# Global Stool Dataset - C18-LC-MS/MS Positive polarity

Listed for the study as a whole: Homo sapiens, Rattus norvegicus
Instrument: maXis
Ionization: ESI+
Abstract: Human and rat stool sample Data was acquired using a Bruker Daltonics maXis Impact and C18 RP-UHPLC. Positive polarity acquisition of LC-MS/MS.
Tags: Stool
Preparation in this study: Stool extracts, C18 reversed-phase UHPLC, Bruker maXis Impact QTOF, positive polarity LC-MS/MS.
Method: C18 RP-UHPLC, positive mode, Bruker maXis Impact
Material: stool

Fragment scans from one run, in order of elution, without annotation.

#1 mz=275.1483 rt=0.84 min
mz: [100.023,105.030,110.072,110.101,110.979,115.875,116.066,122.056,128.056,129.073,129.103,135.112,136.058,140.068,147.057,158.097,167.070,169.042,175.128,179.049,185.111,195.157,203.055,208.111,215.129,229.106,229.127,231.114]
h: [61,55,73,58,64,64,58,58,58,100,67,64,57,64,59,87,56,85,59,60,83,64,58,61,77,57,74,83]

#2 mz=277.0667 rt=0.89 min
mz: [98.098,103.051,109.067,120.012,123.089,124.074,133.969,136.076,137.103,139.122,140.065,149.024,156.083,158.055,158.091,168.081,169.094,183.112,184.117,185.108,197.092,200.144,218.084,231.109,232.119,233.065,234.125,277.066]
h: [11,14,8,10,9,12,10,18,15,10,10,40,9,9,9,12,12,12,10,11,10,11,10,15,9,10,15,100]

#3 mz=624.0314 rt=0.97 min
mz: [289.942,331.951,393.969,413.975,415.976,455.987,475.996,477.988,540.005,558.016,622.029,624.035]
h: [2,3,5,3,2,3,5,6,17,5,100,3]

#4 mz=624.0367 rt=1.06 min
mz: [289.943,331.953,393.971,413.972,415.969,455.988,475.992,477.988,540.005,541.010,558.015,622.029,624.034]
h: [2,2,4,3,3,3,3,6,15,2,5,100,3]

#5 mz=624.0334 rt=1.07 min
mz: [269.939,331.951,351.961,393.971,413.973,415.972,455.986,475.991,477.987,540.006,541.009,558.015,622.028,624.034]
h: [2,3,2,4,3,3,4,3,6,14,3,4,100,3]

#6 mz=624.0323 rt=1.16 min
mz: [331.954,351.960,393.970,413.975,415.971,455.988,475.990,477.992,540.007,541.005,558.016,622.029,624.032]
h: [3,2,4,3,5,5,4,4,17,2,4,100,5]

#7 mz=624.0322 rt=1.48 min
mz: [331.951,393.969,413.975,415.971,455.985,475.998,477.990,540.004,541.008,558.016,622.030,624.032]
h: [2,4,2,2,3,4,5,12,2,5,100,3]

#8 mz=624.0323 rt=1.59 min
mz: [125.994,269.934,289.942,331.956,351.958,393.969,413.976,415.972,455.986,475.992,477.988,540.006,541.008,558.015,622.030,624.030]
h: [2,2,2,3,3,4,3,4,3,5,6,15,2,6,100,4]

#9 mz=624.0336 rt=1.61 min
mz: [331.952,393.970,413.980,415.971,455.989,475.992,477.989,540.007,541.005,558.016,622.029,624.029]
h: [2,5,3,3,2,4,5,17,3,7,100,2]

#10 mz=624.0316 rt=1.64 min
mz: [331.951,353.954,393.969,415.971,455.986,475.992,477.987,540.003,541.010,558.014,622.028,624.033]
h: [2,2,4,3,4,3,6,16,2,6,100,4]

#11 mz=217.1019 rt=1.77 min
mz: [92.061,108.043,115.056,120.076,127.031,130.977,131.071,133.924,135.049,139.072,139.997,143.070,144.080,146.052,146.092,151.940,153.008,158.920,160.093,161.126,167.995,170.057,172.077,176.929,194.938,195.085,201.035,212.956]
h: [9,9,12,9,9,11,9,10,10,9,9,22,100,8,8,9,9,8,8,8,8,10,8,14,20,8,9,9]

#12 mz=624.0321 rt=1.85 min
mz: [331.954,393.968,413.976,415.971,455.983,475.995,477.990,540.004,541.006,558.017,622.030,624.033]
h: [2,4,2,3,3,3,6,16,2,6,100,2]

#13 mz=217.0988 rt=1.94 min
mz: [92.899,107.083,110.063,111.978,128.069,130.062,131.975,132.980,143.071,143.988,144.080,145.082,154.060,156.074,158.956,161.070,164.086,166.014,166.135,168.913,176.928,178.921,184.958,185.088,186.125,186.923,199.075,201.004]
h: [9,8,8,11,9,7,8,7,24,8,100,15,7,7,7,8,7,8,8,8,8,8,7,9,8,17,8,8]

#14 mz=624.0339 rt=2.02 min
mz: [269.938,289.944,331.953,351.958,393.967,413.974,415.971,455.988,475.994,477.990,540.006,541.004,558.020,622.029,624.033]
h: [2,2,2,3,5,3,3,5,5,7,19,3,6,100,4]

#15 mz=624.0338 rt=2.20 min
mz: [331.954,351.958,393.970,413.975,415.973,455.987,457.984,475.993,477.989,540.007,541.009,558.015,622.030,624.034]
h: [4,3,5,3,3,5,2,3,9,16,3,6,100,5]

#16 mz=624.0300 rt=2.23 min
mz: [331.948,393.972,413.974,415.969,455.984,475.990,477.987,540.006,541.008,558.014,622.029,624.032]
h: [2,4,2,2,4,4,6,16,3,4,100,2]

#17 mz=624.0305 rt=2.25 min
mz: [331.953,393.968,413.972,415.974,475.991,477.988,540.005,558.015,622.029,624.037]
h: [3,4,3,3,5,5,16,6,100,3]

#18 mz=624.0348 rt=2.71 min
mz: [393.971,413.978,415.974,455.986,475.993,477.987,540.004,558.013,622.029,622.138,624.030]
h: [4,3,3,3,3,7,15,6,100,2,3]

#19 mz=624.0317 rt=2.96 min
mz: [331.957,351.956,393.971,415.970,455.985,475.991,477.990,540.004,558.018,622.029,624.028]
h: [3,3,5,3,3,4,7,17,6,100,3]

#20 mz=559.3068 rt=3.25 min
mz: [143.117,157.097,169.139,171.109,185.091,187.140,203.100,209.081,215.138,216.142,228.259,240.134,257.849,265.132,282.145,287.091,290.159,299.166,300.146,303.184,309.155,327.158,380.179,450.669,461.285,491.838,541.273,559.312]
h: [38,19,14,19,11,16,14,9,100,15,9,21,9,10,17,11,12,12,28,12,12,9,10,11,11,10,10,12]

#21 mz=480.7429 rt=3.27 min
mz: [96.041,129.102,132.080,147.114,155.087,157.099,159.090,171.107,173.094,187.092,190.089,197.069,215.138,216.141,219.091,222.133,230.131,237.011,238.113,241.104,247.094,258.129,263.132,293.158,302.164,373.070,384.173,411.191]
h: [28,40,36,20,22,16,36,19,17,21,16,18,100,21,16,16,30,16,18,20,21,29,19,19,27,16,16,22]

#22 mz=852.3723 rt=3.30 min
mz: [159.091,159.115,187.099,217.080,260.134,260.170,270.138,271.043,271.124,274.109,288.150,330.171,361.145,428.218,429.206,446.241,451.180,456.226,486.194,497.249,547.198,555.235,565.211,666.271,690.291,760.315,834.372,852.364]
h: [100,22,44,34,43,23,42,19,21,54,50,28,23,22,26,42,26,37,35,20,21,22,40,24,23,27,20,33]

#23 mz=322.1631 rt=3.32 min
mz: [107.052,121.066,130.094,132.084,135.050,138.061,139.037,147.124,153.053,154.056,163.037,173.105,175.036,201.049,205.065,214.101,218.064,220.993,233.061,233.995,234.059,265.084,292.070,293.075,295.096,307.094,308.073,309.067]
h: [30,44,34,37,36,30,58,100,83,35,47,73,25,82,37,48,27,40,31,31,36,48,27,45,31,44,39,30]

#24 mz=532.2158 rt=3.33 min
mz: [143.028,143.112,167.090,201.120,205.011,219.084,231.065,233.059,263.064,265.087,275.090,276.097,282.080,293.081,297.112,298.114,310.079,315.127,317.099,323.077,325.107,342.112,342.169,357.133,473.143,474.145,475.141,532.214]
h: [5,4,4,6,4,4,5,6,5,5,17,5,5,6,8,4,4,4,4,4,6,11,4,5,100,30,5,10]

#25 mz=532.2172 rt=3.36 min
mz: [114.102,157.131,166.086,173.092,181.054,201.119,231.067,233.105,237.090,250.058,260.069,265.083,271.096,272.180,275.058,275.089,293.080,297.110,311.086,319.126,325.101,342.108,343.112,355.122,473.144,474.143,475.148,532.215]
h: [8,4,4,4,4,4,8,5,4,4,5,9,4,4,5,23,10,10,4,6,7,8,4,5,100,31,9,8]

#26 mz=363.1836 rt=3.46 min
mz: [98.056,114.104,116.071,120.079,124.095,140.049,152.079,157.105,178.101,186.086,188.071,197.106,204.093,235.076,249.091,258.147,263.140,267.098,275.169,277.082,278.055,293.082,295.095,296.097,301.148,302.147,321.074,322.081]
h: [27,22,20,47,22,19,21,37,20,29,19,23,23,29,18,36,20,25,27,32,43,76,89,28,35,19,100,31]

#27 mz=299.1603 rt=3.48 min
mz: [113.070,114.102,147.124,148.125,157.108,173.102,175.038,201.056,207.080,234.065,235.074,236.077,237.089,252.075,262.060,263.069,265.087,267.097,268.103,277.083,278.056,279.061,280.065,289.048,293.080,294.082,295.094,296.102]
h: [7,8,24,9,6,18,10,14,26,6,26,10,7,8,8,16,10,13,10,8,100,20,9,8,78,22,41,8]

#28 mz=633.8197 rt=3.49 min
mz: [131.087,141.104,159.075,184.086,187.071,187.108,202.045,232.128,235.126,256.089,284.080,294.112,297.201,299.161,300.155,321.089,331.161,332.133,353.174,355.165,371.185,372.205,383.162,471.959,518.268,527.246,555.280,618.286]
h: [12,11,22,14,23,100,12,12,13,15,11,14,12,24,33,11,13,12,14,25,14,14,15,11,12,12,12,14]

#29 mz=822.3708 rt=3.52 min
mz: [126.054,130.087,138.056,153.054,156.017,159.093,159.115,186.081,187.105,204.085,214.116,260.141,261.149,288.152,289.152,317.151,372.965,375.160,403.167,417.176,474.252,486.228,504.085,580.263,598.163,601.279,658.238,806.310]
h: [82,17,25,16,16,22,21,44,40,100,30,19,16,36,22,16,16,22,16,16,18,24,20,18,16,17,16,20]

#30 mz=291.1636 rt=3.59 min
mz: [98.060,114.102,131.129,147.044,157.108,175.037,176.106,179.082,201.054,207.079,217.063,222.068,234.068,235.074,236.080,249.089,250.061,252.077,253.083,262.061,263.069,264.073,265.086,267.100,277.085,278.056,279.062,280.068]
h: [11,21,28,6,37,9,5,5,15,17,5,6,9,31,10,5,6,9,11,8,27,8,8,30,20,100,19,6]

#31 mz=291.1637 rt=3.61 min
mz: [98.060,107.049,114.103,131.128,133.046,147.044,157.107,175.038,201.055,207.079,217.063,222.066,234.066,235.074,236.080,250.061,252.077,253.085,262.062,263.070,264.072,265.084,267.101,277.083,278.057,279.060,280.069,289.052]
h: [10,7,26,27,6,7,47,7,16,16,7,6,10,35,9,7,13,8,10,24,7,8,24,19,100,24,10,6]

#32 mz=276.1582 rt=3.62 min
mz: [98.059,114.102,131.128,132.038,143.049,144.056,157.108,171.043,176.106,178.076,179.084,190.074,191.085,207.080,209.097,218.072,219.079,220.082,229.074,235.074,236.078,237.089,247.074,248.080,263.070,264.073,265.085,266.088]
h: [12,27,38,7,9,10,42,26,8,9,13,10,15,41,12,9,41,10,8,53,11,28,47,8,100,21,85,20]

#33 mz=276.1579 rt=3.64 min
mz: [98.060,114.101,131.128,143.050,157.107,171.044,178.076,179.085,189.069,190.076,191.085,207.079,208.083,209.096,218.071,219.079,220.084,223.075,229.074,235.074,236.079,237.089,247.075,248.078,263.069,264.073,265.085,266.088]
h: [10,24,33,9,36,22,9,11,11,10,14,29,10,13,8,45,10,10,9,53,11,30,38,8,100,16,98,22]

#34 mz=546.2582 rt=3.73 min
mz: [110.065,123.094,139.039,146.026,181.061,182.080,183.111,187.107,190.088,191.047,199.071,199.177,243.138,252.132,257.057,257.086,295.145,302.083,312.155,313.152,320.095,328.156,332.136,415.162,433.170,435.162,461.122,518.259]
h: [21,19,18,21,19,20,23,25,20,24,31,31,22,18,20,19,18,34,100,28,79,22,18,23,53,19,21,27]

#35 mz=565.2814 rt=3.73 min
mz: [110.069,120.075,133.078,136.074,156.011,173.070,175.116,188.075,208.995,220.954,225.085,235.106,237.100,243.029,245.149,270.100,282.170,285.019,313.080,313.202,323.159,398.096,419.099,431.216,456.184,493.214,562.417,565.281]
h: [3,3,3,3,5,3,2,3,3,3,2,3,3,2,2,3,3,6,4,4,2,3,3,4,4,3,2,100]

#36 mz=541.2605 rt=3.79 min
mz: [103.062,120.080,127.042,156.044,177.050,187.104,199.053,215.134,227.058,229.150,234.119,257.135,262.121,295.092,301.112,311.139,335.150,346.071,349.162,364.082,376.108,384.142,420.157,424.203,435.140,495.219,539.250,541.260]
h: [11,13,10,11,13,11,14,16,10,11,11,10,12,16,12,9,10,11,10,10,15,10,19,11,9,10,16,100]

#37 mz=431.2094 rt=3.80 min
mz: [107.047,121.911,140.077,143.115,157.078,158.076,159.088,161.098,163.082,172.078,172.115,195.104,203.079,207.064,213.128,225.016,228.063,251.058,263.124,298.145,302.148,307.081,311.202,329.114,342.857,373.131,384.200,384.239]
h: [15,13,13,11,38,12,21,19,13,15,13,18,100,34,17,17,17,11,11,13,11,11,18,16,13,16,12,11]

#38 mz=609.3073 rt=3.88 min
mz: [130.112,135.044,143.079,162.057,187.106,188.107,191.083,205.098,221.114,233.092,242.140,266.121,290.078,294.138,336.261,396.211,430.189,438.199,452.231,455.277,461.447,484.256,484.299,526.669,576.396,589.316,594.106,609.307]
h: [2,1,2,1,2,2,1,1,2,1,1,2,1,2,1,1,2,2,1,2,1,1,1,2,2,2,2,100]

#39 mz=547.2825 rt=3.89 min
mz: [119.048,131.070,133.086,134.089,136.075,147.111,171.075,175.097,177.111,178.116,186.123,221.137,227.134,233.093,233.127,244.165,245.170,251.102,261.122,262.115,263.138,279.095,280.047,280.096,320.112,454.295,460.179,503.188]
h: [8,8,100,14,63,9,6,10,45,9,5,10,5,12,15,39,6,13,8,5,6,20,6,12,5,8,5,6]

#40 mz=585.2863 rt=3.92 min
mz: [105.069,127.089,133.091,148.058,154.080,173.094,175.036,177.943,183.075,187.106,200.067,200.120,205.008,207.045,207.068,215.133,238.115,259.096,285.164,301.147,326.125,345.067,383.234,385.119,387.656,444.107,476.084,585.286]
h: [4,4,4,4,4,6,4,4,5,4,4,4,4,4,4,5,4,4,6,5,4,4,4,6,4,4,4,100]

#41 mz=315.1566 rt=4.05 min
mz: [100.994,139.052,145.017,152.062,161.063,163.028,174.073,181.044,183.076,189.042,196.087,205.088,207.054,208.053,218.096,227.101,233.069,234.077,240.110,249.114,251.077,259.089,271.131,277.096,278.095,293.145,294.133,315.154]
h: [14,42,47,20,39,26,19,10,28,66,21,36,56,9,20,10,88,13,16,14,35,13,16,54,9,35,9,100]

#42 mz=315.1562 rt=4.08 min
mz: [110.099,133.065,133.086,139.052,144.078,145.017,159.086,161.065,163.029,174.071,177.098,183.080,189.041,196.085,207.053,218.102,227.107,233.070,235.070,251.077,254.106,259.088,271.127,277.095,278.098,279.113,293.141,315.156]
h: [20,19,23,45,31,31,22,23,39,24,23,20,56,29,100,15,37,71,17,74,15,20,38,54,30,15,38,67]

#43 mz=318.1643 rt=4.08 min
mz: [66.051,107.049,113.942,140.089,146.100,148.878,159.092,162.085,166.085,167.089,180.102,190.092,207.053,208.052,218.094,227.114,228.097,246.062,247.144,251.102,253.131,256.126,257.164,275.113,277.121,301.165,316.158,318.166]
h: [41,58,41,45,43,47,45,41,50,43,100,47,49,44,60,50,41,55,53,48,42,50,75,41,46,53,41,49]

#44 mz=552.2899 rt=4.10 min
mz: [103.037,110.069,114.102,124.069,147.114,157.108,180.105,209.074,263.065,264.104,265.084,266.086,291.062,301.154,321.072,362.173,404.159,405.156,417.166,421.181,433.762,453.975,507.211,509.289,510.292,511.275,536.273,552.290]
h: [8,9,9,7,10,20,11,7,11,8,100,14,43,8,8,8,16,10,8,12,8,8,8,62,25,8,10,85]

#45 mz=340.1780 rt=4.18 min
mz: [111.047,130.070,133.087,139.058,145.017,152.071,157.082,163.038,164.066,165.079,170.997,174.077,177.077,177.110,179.900,189.042,198.111,208.054,226.117,233.067,234.069,235.070,241.116,251.076,278.103,285.135,337.671,340.179]
h: [25,23,29,28,57,25,30,22,29,38,23,28,23,28,25,50,26,44,37,44,36,26,27,24,27,24,100,30]

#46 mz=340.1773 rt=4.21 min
mz: [46.065,107.054,110.070,117.072,120.081,123.094,124.076,129.053,132.024,136.073,137.076,144.072,146.037,149.109,156.084,163.031,164.069,165.072,168.991,171.080,189.060,219.109,233.068,234.074,234.134,288.131,337.664,340.174]
h: [41,46,68,63,38,68,60,41,51,52,42,42,41,40,40,100,99,75,90,61,66,57,52,48,40,41,63,39]

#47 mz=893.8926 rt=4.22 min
mz: [120.081,136.075,137.077,161.091,171.071,175.106,189.085,193.080,203.099,234.125,247.110,258.109,262.120,263.124,265.124,294.130,359.162,360.169,395.179,397.187,410.210,525.232,617.264,649.287,659.302,702.313,855.365,891.501]
h: [17,100,20,24,27,17,27,65,29,59,19,54,46,18,22,26,41,17,35,23,22,27,19,23,23,23,19,28]

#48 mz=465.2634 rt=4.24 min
mz: [98.058,120.081,130.083,154.047,165.122,173.078,178.084,178.103,181.049,198.069,199.068,209.080,214.079,236.069,259.109,268.144,311.132,313.070,313.154,332.142,344.077,345.176,352.121,367.092,383.207,395.234,397.086,465.267]
h: [8,10,6,6,6,8,9,7,6,9,9,8,8,9,8,7,6,8,6,7,8,6,6,6,7,6,9,100]

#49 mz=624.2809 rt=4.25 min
mz: [120.079,132.102,201.125,234.124,331.957,351.958,393.969,413.975,455.988,477.989,540.008,541.013,558.012,622.029]
h: [3,3,2,7,3,3,3,3,3,5,12,5,4,100]

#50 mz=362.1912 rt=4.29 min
mz: [100.989,133.085,137.066,143.001,145.019,164.160,177.110,189.041,189.066,196.079,199.090,209.054,220.098,221.139,233.075,234.074,240.143,251.085,252.085,262.128,278.102,321.120,337.163,337.669,338.179,359.683,360.187,362.192]
h: [19,33,18,21,28,16,24,45,28,19,21,20,21,21,24,23,16,20,19,17,21,20,24,29,27,48,27,100]

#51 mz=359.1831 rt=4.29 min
mz: [133.084,145.017,161.063,163.027,169.071,174.073,177.110,183.076,189.043,196.086,207.053,218.098,225.062,233.069,234.074,240.109,249.117,251.080,259.087,262.124,277.097,284.142,303.109,315.157,321.123,337.168,338.183,359.182]
h: [13,22,14,13,11,25,12,15,43,19,35,39,11,59,14,16,13,30,13,9,37,9,11,18,17,42,9,100]
